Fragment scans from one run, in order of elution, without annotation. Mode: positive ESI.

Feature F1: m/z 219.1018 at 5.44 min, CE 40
strong (>30%): 174.0678 189.0912 219.0998
medium (5-30%): 129.0678 131.0835 141.0699 157.0648 159.0804 175.0755 201.0911

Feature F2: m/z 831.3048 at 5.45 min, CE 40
strong (>30%): 189.0526 205.0474 831.3010
medium (5-30%): 207.0650 300.9543 301.0709 381.1164 395.1327 427.1377 442.1597

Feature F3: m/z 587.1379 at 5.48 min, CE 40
strong (>30%): 569.1267 587.1431
medium (5-30%): 70.0658 497.1044 551.1161
weak (<5%): 467.0929 479.0971 527.1163 569.2928 570.1381

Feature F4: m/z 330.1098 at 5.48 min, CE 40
strong (>30%): 208.0520 315.0861 330.1096
medium (5-30%): 236.0469 254.0575 269.0807 272.0679 282.0519 316.0904
weak (<5%): 287.0914

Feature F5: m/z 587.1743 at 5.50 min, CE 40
strong (>30%): 569.1259 587.1655
medium (5-30%): 214.9368
weak (<5%): 70.0657 177.0552 300.9691 479.0959 497.1004 551.1148 570.1329

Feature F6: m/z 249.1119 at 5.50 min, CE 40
strong (>30%): 249.1113
medium (5-30%): 129.0699 131.0855 157.0648 159.0805 187.0755 204.0782
weak (<5%): 170.0725 189.0910 231.1014

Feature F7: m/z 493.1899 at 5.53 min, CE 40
strong (>30%): 365.1057 493.1859
medium (5-30%): 305.0842 315.0502 331.0814 347.0946
weak (<5%): 213.7813 245.0642 270.0523 475.1615

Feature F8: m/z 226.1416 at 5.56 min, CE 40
strong (>30%): 194.1152 226.1412
weak (<5%): 155.0704 167.0702 181.0497 195.1187

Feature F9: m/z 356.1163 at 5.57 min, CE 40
strong (>30%): 216.0689
medium (5-30%): 139.0389 151.0389 152.0529 191.0703 198.0585 217.0884 249.0585 267.0685 356.1213

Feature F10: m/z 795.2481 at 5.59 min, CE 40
strong (>30%): 189.0524 751.2580 795.2473
medium (5-30%): 215.0679 216.9232 216.9492 300.9635 391.0997 752.2604
weak (<5%): 207.0640

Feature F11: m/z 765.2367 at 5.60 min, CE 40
strong (>30%): 721.2469 765.2339
medium (5-30%): 159.0415 189.0533 202.0596 300.9804 722.2510
weak (<5%): 175.0398 300.9453 721.3915

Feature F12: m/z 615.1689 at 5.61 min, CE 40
strong (>30%): 391.0997 615.1635
medium (5-30%): 191.0708 247.0579 392.1015
weak (<5%): 235.0591 277.0690 391.1559 409.1066 495.2976

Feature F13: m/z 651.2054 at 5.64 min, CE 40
strong (>30%): 651.2023
medium (5-30%): 205.0469 215.8707 230.0547 456.1378 457.1460
weak (<5%): 177.0539 189.0521 215.8961 300.9735

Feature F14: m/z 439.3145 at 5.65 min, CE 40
strong (>30%): 439.3140
weak (<5%): 98.9757 158.9966 203.0524 295.0860 311.1938 313.0966 323.2198 337.0961 421.1469

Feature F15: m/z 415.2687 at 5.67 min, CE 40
strong (>30%): 415.2628
weak (<5%): 70.0657 72.0814 181.0493 214.2026 327.2135 355.2454 379.2955 397.2488 397.3066

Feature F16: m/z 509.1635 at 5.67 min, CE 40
strong (>30%): 289.0529 509.1602
medium (5-30%): 215.9062 245.0629
weak (<5%): 70.0656 203.0524 207.0641 215.9329 300.9616 465.1746

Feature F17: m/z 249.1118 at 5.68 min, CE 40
strong (>30%): 249.1113
medium (5-30%): 129.0700 131.0856 159.0805 187.0756 204.0782
weak (<5%): 144.0570 175.0754 189.0907 231.1011

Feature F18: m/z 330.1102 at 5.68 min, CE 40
strong (>30%): 169.0837 208.0520 315.0863 330.1093
medium (5-30%): 185.0423 203.0528 236.0469 254.0576 269.0809 316.0916

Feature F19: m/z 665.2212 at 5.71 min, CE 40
strong (>30%): 665.2194
medium (5-30%): 167.0703 401.1221 425.1204 440.1443 441.1517
weak (<5%): 70.0657 181.0500 189.0534 300.9583

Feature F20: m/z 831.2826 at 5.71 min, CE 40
strong (>30%): 175.0368 215.0101 831.2806
medium (5-30%): 205.0480 215.0360 300.9560 439.1341 453.1517 636.2128 637.2216

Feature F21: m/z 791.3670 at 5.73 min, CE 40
strong (>30%): 525.3004 791.3670
medium (5-30%): 245.0634 289.0524 300.9461 300.9889 363.2475 463.3025 543.3081 747.3729

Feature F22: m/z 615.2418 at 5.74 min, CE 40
strong (>30%): 615.2440
medium (5-30%): 216.1076 391.0993
weak (<5%): 70.0657 167.0721 175.0381 247.0594 300.9680 409.1124 495.3032

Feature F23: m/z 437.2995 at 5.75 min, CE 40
strong (>30%): 437.2986
weak (<5%): 64.9779 70.0657 72.0813 81.0703 147.0438 253.1531 321.2038 419.2915

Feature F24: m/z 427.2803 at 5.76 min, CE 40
strong (>30%): 70.0658 373.2490 391.2592 409.2704 427.2788
medium (5-30%): 72.0815 88.0763 265.1409 326.2112 355.2387

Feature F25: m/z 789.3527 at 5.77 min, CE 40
strong (>30%): 789.3514
medium (5-30%): 300.9355 300.9871 361.2336 461.2883 523.2865 541.2985 583.3114 745.3616 771.3348

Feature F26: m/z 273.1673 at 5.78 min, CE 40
strong (>30%): 273.1664
weak (<5%): 67.0546 81.0701 91.0544 93.0699 95.0856 105.0697 131.0854 143.0855 145.1010

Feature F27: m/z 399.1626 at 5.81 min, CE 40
strong (>30%): 399.1633
medium (5-30%): 72.0813 237.1097 311.2193 339.2506 381.3114
weak (<5%): 300.9610

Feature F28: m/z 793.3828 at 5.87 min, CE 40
strong (>30%): 793.3807
medium (5-30%): 185.0427 245.0628 289.0530 365.2640 383.2762 465.3196 527.3162 545.3268 749.3907

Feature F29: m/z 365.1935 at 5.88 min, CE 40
strong (>30%): 365.1929
weak (<5%): 64.9781 72.0814 95.0857 185.0425 203.0524 215.0297 333.1669 347.1822 348.2897

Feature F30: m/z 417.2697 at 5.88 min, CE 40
strong (>30%): 417.2757
medium (5-30%): 167.0703 181.0495
weak (<5%): 107.0497 145.0648 168.0739 173.0598 301.1777 387.1431 399.2672

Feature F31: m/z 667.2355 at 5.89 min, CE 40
strong (>30%): 213.9416 635.2090 667.2333
medium (5-30%): 256.0706 300.9760 408.1162 439.1367 470.1533 636.2101
weak (<5%): 635.0980

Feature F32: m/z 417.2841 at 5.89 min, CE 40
strong (>30%): 167.0703 181.0495
medium (5-30%): 145.0649 173.0599 233.0806 301.1776 387.1437 399.2672
weak (<5%): 107.0495 168.0739

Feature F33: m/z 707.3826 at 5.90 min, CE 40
strong (>30%): 707.3820
medium (5-30%): 203.0537 216.8313 216.8582 365.2662 527.3154 545.3315
weak (<5%): 185.0430 300.9732 365.1053

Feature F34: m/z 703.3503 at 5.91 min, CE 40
strong (>30%): 214.8453 703.3494
medium (5-30%): 300.9636 523.2862 541.2961 641.3558
weak (<5%): 185.0421 379.2450 461.2884 479.2971

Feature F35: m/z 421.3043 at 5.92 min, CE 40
strong (>30%): 421.3031
weak (<5%): 64.9781 81.0706 95.0860 300.9456 300.9867 305.2062 389.1923 403.1682 403.2944

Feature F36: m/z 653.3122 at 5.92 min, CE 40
strong (>30%): 104.9929 527.3185 609.3223
medium (5-30%): 62.9825 185.0423 216.0176 216.0442 365.2660 467.3008 567.3139

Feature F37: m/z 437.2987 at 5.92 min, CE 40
strong (>30%): 437.2983
weak (<5%): 64.9779 217.0719 253.1524 267.1682 305.2088 321.2031 327.1894 419.2923

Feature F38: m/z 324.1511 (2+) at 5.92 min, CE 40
strong (>30%): 69.0704 81.0704 95.0495 95.0859 98.9756 109.1013 158.9962 173.0121 213.5375 244.9966

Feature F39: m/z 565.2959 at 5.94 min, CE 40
strong (>30%): 147.0028 565.2886
medium (5-30%): 62.9825 103.0134 104.9929 381.2619 421.2544 441.2793 483.2903
weak (<5%): 64.9775

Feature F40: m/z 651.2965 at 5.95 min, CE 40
strong (>30%): 525.3030 565.2906 607.3024
medium (5-30%): 62.9824 104.9924 185.0419 259.1638 300.9539 363.2492 385.2320

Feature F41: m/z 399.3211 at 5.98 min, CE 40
strong (>30%): 72.0813 215.1698 311.2198 339.2504 381.2605 381.3102

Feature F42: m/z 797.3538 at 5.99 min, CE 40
strong (>30%): 103.0133 147.0030 300.9371 300.9843 753.3581
medium (5-30%): 163.8477 414.7136 527.3177 629.3480 743.6707

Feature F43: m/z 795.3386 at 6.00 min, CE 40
strong (>30%): 103.0132 147.0027 300.9554 525.3071 751.3442
medium (5-30%): 170.1273 245.0634 597.6440 627.3306

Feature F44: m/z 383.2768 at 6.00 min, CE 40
strong (>30%): 383.2762
weak (<5%): 383.1606 383.1898 383.3917

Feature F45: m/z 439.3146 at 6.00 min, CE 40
strong (>30%): 439.3138
weak (<5%): 64.9781 81.0705 177.0554 215.9645 258.1853 307.2245 323.2196 327.1904 421.3019

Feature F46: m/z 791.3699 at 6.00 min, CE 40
strong (>30%): 791.3641
medium (5-30%): 217.7478 245.0634 289.0529 339.2207 363.2502 381.2611 463.3025 525.3015 747.3754

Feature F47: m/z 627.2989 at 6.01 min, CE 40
strong (>30%): 627.2944
medium (5-30%): 289.0538 361.2371 379.2463 379.2953 583.3082
weak (<5%): 245.0615 300.9670 361.2812 609.2869

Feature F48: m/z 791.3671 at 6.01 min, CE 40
strong (>30%): 300.9684 791.3638
medium (5-30%): 66.0279 287.0413 363.2500 381.2631 463.3004 525.3000 747.3782 773.3467

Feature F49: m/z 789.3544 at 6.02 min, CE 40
strong (>30%): 789.3445
medium (5-30%): 98.9759 185.0433 300.9481 361.2366 461.2906 523.2881 541.2924 659.6731 745.3604

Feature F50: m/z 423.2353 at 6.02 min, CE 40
strong (>30%): 423.2347
weak (<5%): 64.9780 81.0709 93.0702 95.0860 269.1360 300.9734 307.2242 391.2081 405.2261

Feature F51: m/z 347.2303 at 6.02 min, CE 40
strong (>30%): 347.2303
weak (<5%): 300.9617 329.1721

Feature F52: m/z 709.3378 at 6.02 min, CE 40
strong (>30%): 147.0028 709.3330
medium (5-30%): 62.9824 103.0134 104.9925 300.9451 300.9836 525.3029 565.2957 627.3349

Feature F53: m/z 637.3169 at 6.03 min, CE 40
strong (>30%): 185.0421 511.3232 593.3272
medium (5-30%): 62.9825 88.9979 104.9926 349.2703 512.3279 533.3058 551.3158

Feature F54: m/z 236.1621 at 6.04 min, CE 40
strong (>30%): 236.1620

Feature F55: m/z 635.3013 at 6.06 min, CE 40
strong (>30%): 509.3086 591.3084
medium (5-30%): 62.9822 104.9928 185.0418 216.1383 216.1649 259.1646 347.2556 549.3024

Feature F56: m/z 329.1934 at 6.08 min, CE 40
strong (>30%): 297.1673 329.1919
medium (5-30%): 216.2172 216.2442 298.1692 315.0840
weak (<5%): 81.0701 208.0515 297.0440 300.9617

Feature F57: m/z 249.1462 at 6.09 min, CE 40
strong (>30%): 249.1458
weak (<5%): 67.0546 81.0705 93.0704 95.0854 105.0698 119.0851 193.0057 216.0213 216.0476

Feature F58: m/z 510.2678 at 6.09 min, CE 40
strong (>30%): 510.2656
medium (5-30%): 397.1830
weak (<5%): 64.9782 185.0424 203.0531 300.9442 300.9839 330.2017 348.2116 396.1996

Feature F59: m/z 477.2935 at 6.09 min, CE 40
strong (>30%): 477.2922
medium (5-30%): 445.1829
weak (<5%): 64.9780 177.0551 251.0923 300.9711 319.1878 347.1939 446.1870 459.2826

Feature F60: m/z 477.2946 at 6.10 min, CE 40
strong (>30%): 477.2916
medium (5-30%): 445.1830
weak (<5%): 58.9610 64.9781 177.0548 251.0912 300.9549 347.1937 446.1848 459.2784

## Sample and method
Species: Triticum aestivum
Instrument: Thermo Q Exactive HF-X Orbitrap
Sample: strain: Zhoumai 22; extract: 80% methanol; method: positive polarity, C18; material: grain; cultivar: ZM22; chromatography: Reversed phase; Thermo Hypersil GOLD C18 (100 x 2.1mm, 1.9um)
Data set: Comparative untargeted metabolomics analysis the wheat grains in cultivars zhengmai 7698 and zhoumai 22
